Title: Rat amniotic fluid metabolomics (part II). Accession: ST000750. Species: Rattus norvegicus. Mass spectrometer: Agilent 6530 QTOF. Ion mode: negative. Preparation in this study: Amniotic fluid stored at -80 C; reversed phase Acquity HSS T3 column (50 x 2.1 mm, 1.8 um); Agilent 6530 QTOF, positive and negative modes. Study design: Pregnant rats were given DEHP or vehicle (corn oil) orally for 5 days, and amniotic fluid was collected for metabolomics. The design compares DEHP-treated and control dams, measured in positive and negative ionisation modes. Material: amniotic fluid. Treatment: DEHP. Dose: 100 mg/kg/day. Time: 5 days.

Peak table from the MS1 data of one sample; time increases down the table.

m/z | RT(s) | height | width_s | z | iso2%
240.915 | 23 | 9.4e2 | 8 | - | -
164.836 | 28 | 3.7e3 | 3 | - | -
255.822 | 28 | 2.8e3 | 3 | - | -
219.846 | 28 | 1.2e3 | 3 | - | -
267.849 | 28 | 1.2e3 | 3 | - | -
257.819 | 28 | 2.9e3 | 3 | - | -
205.839 | 28 | 2.3e3 | 2 | - | -
207.836 | 28 | 2.0e3 | 3 | - | -
356.920 | 28 | 1.2e3 | 3 | - | -
104.958 | 28 | 1.0e3 | 3 | - | -
138.920 | 28 | 9.6e2 | 3 | - | -
372.913 | 28 | 9.0e2 | 3 | - | -
140.918 | 28 | 8.7e2 | 3 | - | -
221.843 | 28 | 8.6e2 | 3 | - | -
252.902 | 29 | 2.1e3 | 2 | - | -
330.918 | 29 | 1.2e3 | 3 | - | -
470.902 | 29 | 9.3e2 | 3 | - | -
376.910 | 29 | 3.3e3 | 3 | - | -
378.910 | 29 | 2.9e3 | 3 | - | -
244.964 | 29 | 2.5e3 | 2 | - | -
254.898 | 29 | 2.2e3 | 2 | - | -
426.930 | 29 | 2.2e3 | 2 | - | -
391.925 | 29 | 1.8e3 | 2 | - | -
208.960 | 29 | 1.7e3 | 3 | - | -
540.907 | 29 | 1.3e3 | 4 | - | -
418.895 | 29 | 1.0e3 | 2 | - | -
528.883 | 29 | 1.0e3 | 2 | - | -
236.931 | 29 | 9.2e2 | 2 | - | -
490.889 | 29 | 8.7e2 | 2 | - | -
216.937 | 30 | 3.8e3 | 4 | - | -
170.870 | 30 | 3.6e3 | 3 | - | -
487.039 | 30 | 2.8e3 | 2 | - | -
172.867 | 30 | 2.7e3 | 3 | - | -
428.928 | 30 | 1.8e3 | 3 | - | -
455.928 | 30 | 1.8e3 | 3 | - | -
225.896 | 30 | 1.6e3 | 2 | - | -
126.881 | 30 | 1.4e3 | 3 | - | -
128.876 | 30 | 1.1e3 | 2 | - | -
284.925 | 30 | 2.6e3 | 2 | - | -
313.049 | 30 | 2.6e3 | 3 | - | -
